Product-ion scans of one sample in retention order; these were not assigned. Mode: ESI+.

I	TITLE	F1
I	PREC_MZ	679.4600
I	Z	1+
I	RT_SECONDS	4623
peak_mz,Abundance
90.9771,9
158.9638,4
226.9514,4
528.6886,6
534.6604,4
560.7188,4
562.6915,12
576.7069,12
578.6852,4
679.4601,100
$$$$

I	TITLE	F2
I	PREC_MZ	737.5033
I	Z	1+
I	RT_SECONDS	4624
peak_mz,Abundance
80.9484,4
90.9771,17
158.9642,8
164.0085,5
198.9576,2
198.9754,3
216.9223,6
226.9513,10
596.4718,3
737.5017,100
$$$$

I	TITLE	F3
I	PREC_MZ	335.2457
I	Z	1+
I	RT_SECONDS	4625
peak_mz,Abundance
62.9824,22
80.9485,18
90.9771,18
201.8645,13
219.8750,27
238.2164,70
250.8935,14
274.1930,100
303.1406,34
308.8066,15
$$$$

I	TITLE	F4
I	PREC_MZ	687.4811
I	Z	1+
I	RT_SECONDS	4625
peak_mz,Abundance
80.9484,7
90.9771,15
151.9854,2
158.9642,9
169.9950,17
216.9225,7
218.9204,6
226.9516,12
479.2539,1
687.4805,100
$$$$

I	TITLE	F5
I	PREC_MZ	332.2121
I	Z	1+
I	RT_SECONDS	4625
peak_mz,Abundance
80.9485,1
98.9845,4
144.9586,1
268.2633,3
269.2667,9
270.2697,30
271.2725,3
272.2217,1
322.9019,2
332.2122,100
$$$$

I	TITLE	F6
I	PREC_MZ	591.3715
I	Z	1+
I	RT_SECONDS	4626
peak_mz,Abundance
80.9481,4
90.9771,10
158.9641,5
216.9214,3
226.9509,5
336.7983,1
387.0098,6
455.0000,1
545.3632,4
591.3707,100
$$$$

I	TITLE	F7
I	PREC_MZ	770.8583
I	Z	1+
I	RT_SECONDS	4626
peak_mz,Abundance
90.9770,22
158.9638,18
216.9229,12
226.9515,70
468.7385,36
481.7575,12
482.7539,100
496.7700,68
516.7598,13
572.8211,16
$$$$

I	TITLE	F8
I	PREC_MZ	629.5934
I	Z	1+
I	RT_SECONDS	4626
peak_mz,Abundance
80.9483,15
90.9771,44
158.9640,25
216.9232,15
226.9514,30
240.2322,92
268.2633,100
301.1414,18
301.2851,29
329.3160,38
$$$$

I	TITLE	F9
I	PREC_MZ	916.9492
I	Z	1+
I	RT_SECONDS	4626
peak_mz,Abundance
80.9483,23
90.9771,72
158.9641,43
216.9233,29
226.9514,84
319.8334,24
381.8699,50
395.8858,100
409.9017,79
512.8503,24
$$$$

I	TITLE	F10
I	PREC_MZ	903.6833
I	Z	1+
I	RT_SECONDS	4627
peak_mz,Abundance
80.9486,4
90.9770,14
146.9815,7
158.9640,11
216.9226,6
226.9514,11
271.0960,5
286.9924,5
888.6581,6
903.6866,100
$$$$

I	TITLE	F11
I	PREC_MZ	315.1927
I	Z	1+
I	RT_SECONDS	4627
peak_mz,Abundance
67.0059,6
102.9485,7
116.9638,6
144.9953,6
163.0056,7
254.2119,100
254.2481,46
255.2143,7
269.2665,32
270.2430,7
$$$$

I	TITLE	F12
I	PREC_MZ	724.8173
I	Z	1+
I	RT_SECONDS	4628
peak_mz,Abundance
90.9771,46
158.9640,22
226.9517,29
454.7231,67
468.7381,88
482.7537,100
504.7817,26
556.7202,27
562.6928,35
576.7091,38
$$$$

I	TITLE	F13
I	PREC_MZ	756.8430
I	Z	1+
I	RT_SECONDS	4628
peak_mz,Abundance
80.9484,30
82.9455,8
90.9770,87
158.9649,37
169.9953,8
184.0732,69
216.9229,42
226.9517,64
688.4835,100
689.4858,10
$$$$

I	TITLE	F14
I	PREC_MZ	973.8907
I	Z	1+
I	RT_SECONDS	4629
peak_mz,Abundance
90.9771,86
158.9642,54
216.9234,39
226.9514,100
544.2697,19
545.7703,24
630.2803,28
630.7816,22
631.2797,21
631.7774,22
$$$$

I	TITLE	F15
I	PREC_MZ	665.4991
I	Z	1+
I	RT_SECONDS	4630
peak_mz,Abundance
90.9771,12
130.0029,19
148.0133,100
198.9564,9
226.9516,10
540.4752,62
541.4776,8
548.6760,9
558.4857,84
559.4881,13
$$$$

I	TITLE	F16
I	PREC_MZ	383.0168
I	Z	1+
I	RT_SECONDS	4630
peak_mz,Abundance
59.0499,14
62.9825,32
80.9484,13
90.9770,15
134.0188,13
142.9388,13
311.0554,21
315.8261,13
322.2362,13
383.0167,100
$$$$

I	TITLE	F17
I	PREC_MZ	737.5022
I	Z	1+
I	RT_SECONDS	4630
peak_mz,Abundance
80.9484,6
90.9770,17
120.9664,4
158.9640,10
164.0082,4
198.9743,4
216.9239,4
226.9515,12
595.4675,3
737.5027,100
$$$$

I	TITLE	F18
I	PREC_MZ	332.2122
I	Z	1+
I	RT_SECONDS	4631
peak_mz,Abundance
85.9459,1
98.9846,4
144.9592,1
240.2685,1
268.2632,3
269.2668,8
270.2698,29
271.2728,3
322.9025,2
332.2123,100
$$$$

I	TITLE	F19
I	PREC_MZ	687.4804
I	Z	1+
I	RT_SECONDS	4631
peak_mz,Abundance
67.0737,5
80.9484,8
90.9772,21
151.9851,4
158.9641,10
169.9953,18
216.9242,7
218.9211,6
226.9517,12
687.4816,100
$$$$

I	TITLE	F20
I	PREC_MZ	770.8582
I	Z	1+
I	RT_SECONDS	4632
peak_mz,Abundance
90.9770,26
158.9640,23
216.9226,15
226.9517,83
468.7386,43
482.7541,100
496.7698,78
498.7514,15
516.7596,14
572.8217,18
$$$$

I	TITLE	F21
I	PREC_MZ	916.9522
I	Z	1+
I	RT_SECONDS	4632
peak_mz,Abundance
90.9771,69
158.9639,43
216.9232,31
226.9513,89
319.8347,18
337.8449,22
381.8697,51
395.8861,100
409.9024,66
454.8094,23
$$$$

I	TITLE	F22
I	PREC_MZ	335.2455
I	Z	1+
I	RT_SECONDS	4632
peak_mz,Abundance
62.9824,22
80.9483,17
90.9771,17
201.8649,13
219.8751,26
238.2165,70
250.8941,13
274.1932,100
303.1404,33
308.8081,13
$$$$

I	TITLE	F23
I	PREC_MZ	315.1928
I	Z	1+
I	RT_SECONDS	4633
peak_mz,Abundance
62.9826,6
144.9951,7
163.0058,7
240.2325,6
254.2117,100
254.2479,55
255.2141,8
269.2667,42
270.2425,7
270.2701,6
$$$$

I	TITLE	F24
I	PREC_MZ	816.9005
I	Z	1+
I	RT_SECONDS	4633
peak_mz,Abundance
90.9770,100
158.9641,59
216.9227,38
226.9515,58
386.7858,30
400.8018,35
414.8166,45
495.8882,98
496.7704,48
510.7865,29
$$$$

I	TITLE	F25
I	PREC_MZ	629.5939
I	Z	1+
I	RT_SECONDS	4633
peak_mz,Abundance
80.9481,13
90.9770,48
158.9639,23
216.9226,18
226.9515,24
240.2321,97
268.2632,100
301.1414,18
301.2841,30
329.3167,28
$$$$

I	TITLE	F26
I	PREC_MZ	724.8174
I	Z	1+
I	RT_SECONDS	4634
peak_mz,Abundance
90.9771,44
158.9636,22
226.9513,29
454.7229,52
468.7378,100
482.7537,84
504.7816,29
562.6924,35
576.7063,40
590.7218,22
$$$$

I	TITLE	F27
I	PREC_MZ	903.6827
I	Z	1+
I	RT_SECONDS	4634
peak_mz,Abundance
80.9486,10
86.0971,7
90.9771,25
146.9822,9
158.9646,14
216.9242,10
226.9512,25
271.0956,7
888.6556,4
903.6879,100
$$$$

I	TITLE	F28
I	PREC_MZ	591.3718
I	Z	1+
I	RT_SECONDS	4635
peak_mz,Abundance
80.9482,5
90.9769,11
158.9633,5
164.9211,1
216.9232,3
226.9502,4
387.0136,6
423.8800,1
545.3606,5
591.3702,100
$$$$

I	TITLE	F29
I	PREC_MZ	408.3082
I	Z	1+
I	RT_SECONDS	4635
peak_mz,Abundance
80.9485,30
81.0191,100
90.9772,66
220.8833,34
250.1783,64
264.9089,36
294.9566,38
308.8080,40
309.8173,27
336.8030,34
$$$$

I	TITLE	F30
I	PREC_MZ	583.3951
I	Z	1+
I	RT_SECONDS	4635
peak_mz,Abundance
80.9484,7
90.9771,12
158.9644,8
164.9208,2
216.9221,2
226.9523,8
311.1261,2
515.2617,10
516.2700,2
583.3966,100
$$$$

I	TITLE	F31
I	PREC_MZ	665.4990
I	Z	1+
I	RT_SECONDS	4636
peak_mz,Abundance
90.9771,12
130.0030,24
148.0133,100
198.9563,9
226.9518,11
540.4753,61
541.4789,9
548.6761,7
558.4858,81
559.4891,14
$$$$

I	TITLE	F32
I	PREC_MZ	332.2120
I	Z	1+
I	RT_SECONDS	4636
peak_mz,Abundance
85.9459,1
98.9846,3
268.2632,3
269.2667,8
270.2698,29
271.2724,3
272.2214,1
321.9050,1
322.9021,2
332.2122,100
$$$$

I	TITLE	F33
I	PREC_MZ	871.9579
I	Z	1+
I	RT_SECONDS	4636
peak_mz,Abundance
90.9771,63
146.9816,20
158.9642,39
216.9228,25
226.9514,58
423.8314,23
437.8452,18
481.8733,26
495.8890,100
621.4814,19
$$$$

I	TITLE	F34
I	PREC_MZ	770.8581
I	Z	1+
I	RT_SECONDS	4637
peak_mz,Abundance
90.9771,24
158.9641,22
226.9516,75
468.7387,41
481.7586,13
482.7541,100
496.7697,89
498.7488,14
516.7587,14
572.8221,18
$$$$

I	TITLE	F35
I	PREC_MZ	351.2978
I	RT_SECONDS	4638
peak_mz,Abundance
139.0156,8
221.0117,3
262.0375,4
272.9825,5
274.9795,11
290.2454,100
291.2487,9
292.2608,4
336.2747,5
351.2984,13
$$$$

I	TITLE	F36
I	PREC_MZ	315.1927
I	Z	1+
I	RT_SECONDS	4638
peak_mz,Abundance
62.9824,6
102.9485,8
144.9949,5
163.0054,8
240.2320,6
254.2116,100
254.2477,49
255.2154,7
269.2666,34
270.2429,6
$$$$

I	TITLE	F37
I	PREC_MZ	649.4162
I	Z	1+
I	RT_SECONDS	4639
peak_mz,Abundance
62.9824,3
66.8848,10
80.9484,9
90.9771,26
158.9638,17
216.9234,6
226.9511,18
240.9669,4
603.4067,3
649.4211,100
$$$$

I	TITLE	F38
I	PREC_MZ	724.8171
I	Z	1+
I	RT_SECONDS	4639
peak_mz,Abundance
90.9770,40
226.9513,24
454.7230,54
468.7382,100
482.7541,90
504.7786,35
556.7189,25
562.6919,38
576.7107,36
590.7232,25
$$$$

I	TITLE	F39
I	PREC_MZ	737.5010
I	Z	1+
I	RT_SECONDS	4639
peak_mz,Abundance
80.9486,4
90.9771,20
120.9666,4
158.9641,10
164.0090,4
198.9574,2
198.9740,2
216.9227,8
226.9517,11
737.5021,100
$$$$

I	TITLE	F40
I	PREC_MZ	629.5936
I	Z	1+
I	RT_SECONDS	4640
peak_mz,Abundance
80.9483,13
90.9771,40
158.9642,22
216.9230,11
226.9517,28
240.2321,95
268.2632,100
301.1402,19
301.2847,30
329.3154,26
$$$$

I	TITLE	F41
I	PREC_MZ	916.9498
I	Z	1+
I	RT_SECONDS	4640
peak_mz,Abundance
90.9771,100
158.9638,62
216.9229,25
226.9513,100
319.8342,27
337.8449,29
381.8699,54
395.8859,94
409.9011,97
484.8165,23
$$$$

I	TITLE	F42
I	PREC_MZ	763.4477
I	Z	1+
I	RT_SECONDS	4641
peak_mz,Abundance
90.9771,22
120.9662,13
158.9641,14
164.0083,14
198.9741,100
216.9221,11
216.9841,8
218.9194,12
226.9514,36
763.4458,27
$$$$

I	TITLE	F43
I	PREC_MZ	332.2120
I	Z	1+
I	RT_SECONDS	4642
peak_mz,Abundance
98.9845,4
103.9562,1
132.9588,1
268.2634,3
269.2668,9
270.2698,30
271.2728,3
272.2227,1
322.9021,2
332.2123,100
$$$$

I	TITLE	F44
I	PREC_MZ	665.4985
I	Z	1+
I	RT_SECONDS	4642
peak_mz,Abundance
90.9771,15
130.0030,20
148.0133,100
198.9566,10
226.9515,11
540.4747,63
541.4790,8
548.6757,9
558.4853,73
559.4892,13
$$$$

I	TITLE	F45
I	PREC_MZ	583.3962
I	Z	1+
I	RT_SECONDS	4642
peak_mz,Abundance
80.9484,4
82.9455,2
90.9770,15
158.9638,8
216.9232,2
226.9501,8
243.9415,1
310.8497,1
515.2617,9
583.3969,100
$$$$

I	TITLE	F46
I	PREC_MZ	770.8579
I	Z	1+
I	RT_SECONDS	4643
peak_mz,Abundance
90.9771,26
158.9641,26
216.9228,13
226.9515,85
468.7388,46
482.7538,100
496.7699,79
498.7494,14
516.7614,14
572.8214,18
$$$$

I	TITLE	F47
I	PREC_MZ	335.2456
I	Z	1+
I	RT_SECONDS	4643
peak_mz,Abundance
62.9825,24
80.9485,15
90.9773,18
219.8757,22
220.8835,11
236.8780,12
238.2166,68
274.1933,100
303.1410,38
308.8081,17
$$$$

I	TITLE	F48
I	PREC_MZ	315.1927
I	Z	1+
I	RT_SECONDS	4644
peak_mz,Abundance
84.0814,6
102.9483,6
163.0058,7
240.2321,7
254.2120,100
254.2482,48
255.2151,8
269.2668,40
270.2423,5
270.2707,5
$$$$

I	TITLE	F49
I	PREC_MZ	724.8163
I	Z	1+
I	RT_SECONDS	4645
peak_mz,Abundance
90.9771,55
158.9638,29
226.9513,28
454.7223,67
468.7386,100
482.7538,100
504.7794,27
562.6955,33
576.7083,42
590.7210,25
$$$$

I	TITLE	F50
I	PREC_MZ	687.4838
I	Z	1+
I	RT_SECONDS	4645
peak_mz,Abundance
80.9484,7
82.9454,4
90.9770,22
151.9855,7
158.9638,12
169.9953,23
216.9224,8
218.9194,7
226.9516,12
687.4812,100
$$$$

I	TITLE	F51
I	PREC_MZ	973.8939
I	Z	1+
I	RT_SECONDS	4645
peak_mz,Abundance
80.9484,21
90.9770,100
158.9640,56
216.9223,45
226.9513,98
544.2753,20
544.7690,24
629.7803,20
630.2805,26
630.7786,29
$$$$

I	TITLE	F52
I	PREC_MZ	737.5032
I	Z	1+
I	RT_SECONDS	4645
peak_mz,Abundance
80.9485,5
90.9771,18
120.9662,5
158.9641,9
164.0083,4
198.9747,4
216.9232,2
226.9507,12
595.4720,2
737.5023,100
$$$$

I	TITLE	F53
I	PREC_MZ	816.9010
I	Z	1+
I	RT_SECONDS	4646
peak_mz,Abundance
90.9772,84
158.9642,50
216.9227,42
226.9513,54
400.8012,34
414.8152,53
423.8303,33
481.8730,37
495.8890,100
496.7698,61
$$$$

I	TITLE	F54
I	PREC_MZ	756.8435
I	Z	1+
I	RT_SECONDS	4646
peak_mz,Abundance
80.9484,38
82.9456,11
90.9772,100
158.9643,51
184.0735,53
216.9232,38
226.9512,81
482.7544,9
688.4854,92
689.4825,24
$$$$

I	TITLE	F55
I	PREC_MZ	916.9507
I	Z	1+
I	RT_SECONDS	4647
peak_mz,Abundance
90.9771,82
158.9640,48
216.9231,25
226.9512,89
319.8321,32
337.8443,28
381.8698,44
395.8868,100
409.9022,79
454.8111,35
$$$$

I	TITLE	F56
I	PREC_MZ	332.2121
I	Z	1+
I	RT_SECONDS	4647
peak_mz,Abundance
80.9484,1
98.9845,3
103.9562,1
132.9584,1
268.2632,3
269.2667,8
270.2697,29
271.2731,3
322.9024,2
332.2123,100
$$$$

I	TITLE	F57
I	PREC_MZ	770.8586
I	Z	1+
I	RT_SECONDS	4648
peak_mz,Abundance
90.9770,27
158.9639,22
216.9226,12
226.9515,78
468.7379,43
482.7540,100
496.7699,77
498.7467,14
516.7599,13
572.8210,15
$$$$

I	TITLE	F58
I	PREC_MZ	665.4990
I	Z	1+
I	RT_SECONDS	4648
peak_mz,Abundance
90.9770,13
130.0029,21
148.0134,100
198.9569,8
226.9510,10
540.4752,60
541.4790,10
548.6776,7
558.4854,79
559.4896,13
$$$$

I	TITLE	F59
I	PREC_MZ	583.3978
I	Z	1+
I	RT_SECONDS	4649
peak_mz,Abundance
66.9995,11
80.9485,7
90.9771,22
107.9674,2
158.9643,14
164.9209,3
216.9241,3
226.9519,13
515.2616,9
583.3979,100
$$$$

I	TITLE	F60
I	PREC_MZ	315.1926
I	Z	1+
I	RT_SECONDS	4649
peak_mz,Abundance
62.9825,6
102.9484,8
163.0053,7
197.9192,7
240.2328,6
254.2117,100
254.2478,62
255.2140,8
269.2668,41
270.2425,8
$$$$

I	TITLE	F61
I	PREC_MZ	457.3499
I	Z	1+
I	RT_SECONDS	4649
peak_mz,Abundance
59.0499,3
80.9482,4
90.9771,7
129.0522,10
220.8844,2
250.8940,3
275.9389,3
294.9554,5
308.9357,3
457.3499,100
$$$$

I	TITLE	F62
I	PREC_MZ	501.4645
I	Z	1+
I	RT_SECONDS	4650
peak_mz,Abundance
59.0499,47
80.9483,26
82.9452,17
90.9770,100
158.9639,58
336.8027,9
370.7518,8
384.7666,14
398.7437,33
401.2128,16
$$$$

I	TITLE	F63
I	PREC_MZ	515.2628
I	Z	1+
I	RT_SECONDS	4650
peak_mz,Abundance
59.0498,4
80.9483,4
90.9771,11
107.9670,4
158.9642,5
226.9503,4
386.7472,3
398.7472,4
412.7596,4
515.2621,100
$$$$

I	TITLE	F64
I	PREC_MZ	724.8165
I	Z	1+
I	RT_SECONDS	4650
peak_mz,Abundance
90.9772,39
158.9641,31
226.9518,26
454.7231,59
468.7385,100
482.7535,89
504.7803,33
556.7187,26
562.6925,34
576.7081,36
$$$$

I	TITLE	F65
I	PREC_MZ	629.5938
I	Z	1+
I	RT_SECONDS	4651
peak_mz,Abundance
80.9484,15
90.9771,45
158.9639,26
216.9222,16
226.9518,29
240.2320,91
268.2633,100
301.1414,17
301.2843,31
329.3148,24
$$$$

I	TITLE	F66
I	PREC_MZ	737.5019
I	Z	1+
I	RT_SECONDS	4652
peak_mz,Abundance
80.9483,5
90.9771,16
120.9666,4
158.9640,9
164.0090,2
195.0033,1
198.9746,4
216.9234,4
226.9514,11
737.5018,100
$$$$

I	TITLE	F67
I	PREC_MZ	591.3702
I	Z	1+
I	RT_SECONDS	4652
peak_mz,Abundance
80.9481,4
90.9771,12
158.9633,4
216.9221,1
226.9510,4
387.0121,7
429.2790,1
454.9965,1
545.3671,7
591.3701,100
$$$$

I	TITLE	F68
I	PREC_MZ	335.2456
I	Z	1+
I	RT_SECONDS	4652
peak_mz,Abundance
62.9824,19
80.9485,17
90.9770,21
219.8752,26
238.2164,66
250.8934,14
253.8809,12
274.1931,100
303.1411,36
308.8073,14
$$$$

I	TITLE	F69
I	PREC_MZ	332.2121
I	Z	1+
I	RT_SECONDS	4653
peak_mz,Abundance
85.9460,1
98.9846,3
132.9588,1
268.2632,4
269.2667,8
270.2697,29
271.2730,3
272.2209,1
322.9019,2
332.2122,100
$$$$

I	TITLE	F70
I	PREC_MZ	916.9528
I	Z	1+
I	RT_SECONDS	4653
peak_mz,Abundance
90.9771,59
158.9641,46
216.9229,24
226.9515,71
337.8451,18
381.8712,47
395.8860,100
409.9017,73
498.8355,23
512.8488,22
$$$$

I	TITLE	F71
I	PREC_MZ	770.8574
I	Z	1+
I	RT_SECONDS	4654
peak_mz,Abundance
90.9769,28
158.9641,24
184.0733,13
226.9514,78
468.7381,45
482.7538,100
496.7700,73
498.7455,12
516.7588,15
572.8221,21
$$$$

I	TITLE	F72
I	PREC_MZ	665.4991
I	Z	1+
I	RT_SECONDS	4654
peak_mz,Abundance
90.9771,14
130.0029,21
148.0134,100
158.9643,9
198.9565,9
226.9516,8
540.4750,56
541.4776,9
558.4855,77
559.4890,10
$$$$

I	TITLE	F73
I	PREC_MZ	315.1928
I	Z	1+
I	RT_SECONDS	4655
peak_mz,Abundance
62.9824,8
102.9485,6
144.9952,6
254.2117,100
254.2479,54
255.1556,8
255.2150,6
255.2510,7
269.2666,36
270.2433,8
$$$$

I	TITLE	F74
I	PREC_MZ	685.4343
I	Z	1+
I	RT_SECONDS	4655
peak_mz,Abundance
80.9484,13
82.9455,7
90.9771,23
158.9641,18
198.9558,2
208.8921,2
216.9227,26
218.9196,17
226.9515,30
685.4349,100
$$$$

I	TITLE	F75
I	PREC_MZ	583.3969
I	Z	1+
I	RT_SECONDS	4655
peak_mz,Abundance
80.9485,6
82.9452,3
90.9770,16
107.9669,3
158.9643,13
164.9208,3
226.9518,8
243.9429,3
515.2603,11
583.3965,100
$$$$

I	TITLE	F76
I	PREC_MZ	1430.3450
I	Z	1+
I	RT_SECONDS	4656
peak_mz,Abundance
158.9319,3
158.9637,11
167.9788,2
216.9227,7
226.9516,20
687.4741,2
688.4886,2
784.4853,2
1220.5238,2
1430.3464,100
$$$$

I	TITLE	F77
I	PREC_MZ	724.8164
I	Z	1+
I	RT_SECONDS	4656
peak_mz,Abundance
90.9770,49
158.9639,23
226.9519,25
454.7224,57
468.7385,95
482.7536,100
504.7764,35
562.6924,28
576.7065,32
590.7257,23
$$$$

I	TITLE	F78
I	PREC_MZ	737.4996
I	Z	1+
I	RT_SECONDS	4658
peak_mz,Abundance
80.9487,5
90.9770,14
120.9663,3
158.9633,9
164.0089,4
198.9757,4
216.9238,5
226.9507,11
595.4736,2
737.5023,100
$$$$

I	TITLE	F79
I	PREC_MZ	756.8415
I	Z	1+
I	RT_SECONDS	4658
peak_mz,Abundance
80.9484,29
82.9452,9
90.9771,100
158.9640,58
184.0733,53
216.9229,33
218.9201,9
226.9515,62
688.4852,95
689.4875,27
$$$$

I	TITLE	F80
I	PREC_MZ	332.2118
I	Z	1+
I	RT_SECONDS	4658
peak_mz,Abundance
80.9484,1
98.9845,3
131.9875,1
268.2636,3
269.2668,8
270.2697,29
271.2727,3
272.2219,1
322.9024,2
332.2122,100
$$$$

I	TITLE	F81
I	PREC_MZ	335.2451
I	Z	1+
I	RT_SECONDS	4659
peak_mz,Abundance
62.9824,22
80.9484,16
90.9771,17
219.8754,21
238.2163,61
250.8930,10
253.8799,11
274.1930,100
303.1420,34
308.8078,17
$$$$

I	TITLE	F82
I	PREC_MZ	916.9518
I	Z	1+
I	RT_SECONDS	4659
peak_mz,Abundance
90.9771,58
158.9638,47
216.9228,26
226.9517,74
319.8343,27
351.8595,18
381.8706,41
395.8864,100
409.9026,77
498.8353,19
$$$$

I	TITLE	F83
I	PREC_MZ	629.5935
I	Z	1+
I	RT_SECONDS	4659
peak_mz,Abundance
80.9484,20
90.9771,44
158.9637,18
216.9235,20
226.9515,30
240.2322,77
268.2633,100
301.1404,21
301.2845,30
329.3153,24
$$$$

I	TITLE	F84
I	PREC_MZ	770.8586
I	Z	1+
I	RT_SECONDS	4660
peak_mz,Abundance
90.9771,32
158.9639,30
216.9224,13
226.9514,100
468.7379,39
481.7597,14
482.7542,86
496.7696,75
558.8085,13
572.8241,17
$$$$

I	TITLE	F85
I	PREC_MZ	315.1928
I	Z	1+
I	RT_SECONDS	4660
peak_mz,Abundance
62.9824,7
102.9482,8
163.0052,7
240.2323,6
254.2117,100
254.2480,53
255.2155,8
269.2666,38
270.2427,7
270.2707,6
$$$$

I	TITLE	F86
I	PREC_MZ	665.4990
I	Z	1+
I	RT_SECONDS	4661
peak_mz,Abundance
90.9771,13
130.0030,21
148.0133,100
158.9641,8
198.9566,9
226.9514,10
540.4750,59
541.4779,8
558.4853,77
559.4889,14
$$$$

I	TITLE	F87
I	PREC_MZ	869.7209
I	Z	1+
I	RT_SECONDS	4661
peak_mz,Abundance
80.9483,16
90.9770,59
158.9640,27
216.9231,20
226.9515,56
323.2562,32
495.8891,18
615.4958,87
616.4968,17
869.7156,100
$$$$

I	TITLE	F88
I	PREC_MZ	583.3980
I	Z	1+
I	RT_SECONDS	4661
peak_mz,Abundance
80.9484,8
82.9455,2
90.9772,16
107.9669,2
158.9642,10
164.9209,2
216.9227,2
226.9513,9
515.2644,8
583.3973,100
$$$$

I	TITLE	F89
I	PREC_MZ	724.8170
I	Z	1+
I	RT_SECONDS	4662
peak_mz,Abundance
90.9770,43
226.9518,34
454.7221,62
468.7376,98
482.7538,100
484.7330,26
504.7773,31
562.6927,39
576.7062,42
590.7231,28
$$$$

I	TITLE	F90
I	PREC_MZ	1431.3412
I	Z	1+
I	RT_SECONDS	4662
peak_mz,Abundance
158.9642,17
216.9234,4
226.9512,29
439.6779,2
649.1593,2
687.4796,7
938.8948,2
1165.2701,2
1240.0765,2
1431.3475,100
$$$$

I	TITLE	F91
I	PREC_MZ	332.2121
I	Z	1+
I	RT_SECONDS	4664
peak_mz,Abundance
98.9846,4
102.9485,1
268.2634,3
269.2667,8
270.2698,29
271.2724,3
272.2218,1
321.9060,1
322.9029,2
332.2123,100
$$$$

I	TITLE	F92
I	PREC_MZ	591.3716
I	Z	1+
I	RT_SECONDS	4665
peak_mz,Abundance
80.9483,5
82.9451,1
90.9771,13
158.9639,6
216.9216,4
226.9516,5
387.0107,3
423.8827,1
545.3641,2
591.3705,100
$$$$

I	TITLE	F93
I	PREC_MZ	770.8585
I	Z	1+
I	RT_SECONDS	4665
peak_mz,Abundance
90.9771,25
158.9640,21
216.9222,15
226.9516,70
468.7385,40
482.7537,100
496.7691,80
498.7499,13
516.7592,14
572.8229,14
$$$$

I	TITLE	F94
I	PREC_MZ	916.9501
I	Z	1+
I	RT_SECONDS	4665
peak_mz,Abundance
90.9770,60
158.9641,47
216.9229,33
226.9515,79
337.8434,30
381.8703,45
395.8871,100
409.9019,84
470.8016,21
484.8179,20
$$$$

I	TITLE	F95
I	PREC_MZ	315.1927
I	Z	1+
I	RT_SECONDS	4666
peak_mz,Abundance
102.9483,6
163.0056,7
197.9198,6
240.2321,6
254.2118,100
254.2481,52
255.2151,7
268.2633,6
269.2667,39
270.2429,6
$$$$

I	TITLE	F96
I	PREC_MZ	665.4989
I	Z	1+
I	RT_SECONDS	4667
peak_mz,Abundance
90.9771,13
130.0029,24
148.0134,100
158.9639,7
198.9564,10
226.9511,10
540.4753,58
541.4783,8
558.4857,81
559.4888,13
$$$$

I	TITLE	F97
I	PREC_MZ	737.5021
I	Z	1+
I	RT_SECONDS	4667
peak_mz,Abundance
67.0057,7
80.9485,6
90.9771,15
120.9666,2
158.9639,9
164.0088,4
198.9737,6
216.9235,5
226.9516,11
737.5024,100
$$$$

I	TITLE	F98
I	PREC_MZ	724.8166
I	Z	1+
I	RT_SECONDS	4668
peak_mz,Abundance
90.9771,33
226.9513,29
454.7215,52
468.7379,100
482.7535,79
504.7773,30
556.7187,21
562.6909,29
576.7063,36
590.7241,25
$$$$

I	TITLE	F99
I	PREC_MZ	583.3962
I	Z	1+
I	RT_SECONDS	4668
peak_mz,Abundance
62.9826,2
80.9485,6
90.9771,18
107.9671,2
158.9638,15
216.9235,3
226.9513,12
243.9423,3
515.2629,12
583.3967,100
$$$$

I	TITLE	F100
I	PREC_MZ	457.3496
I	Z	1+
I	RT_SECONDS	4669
peak_mz,Abundance
59.0499,2
80.9483,3
90.9770,7
107.9670,2
129.0523,12
220.8845,2
268.9047,2
294.9566,5
308.9358,2
457.3499,100
$$$$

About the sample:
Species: Bathymodiolus brooksi
MS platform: Q Exactive
Preparation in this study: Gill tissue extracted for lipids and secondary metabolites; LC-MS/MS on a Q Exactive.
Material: gill tissue
Project: Bathymodiolus comp
Keywords: metabolomics
MassIVE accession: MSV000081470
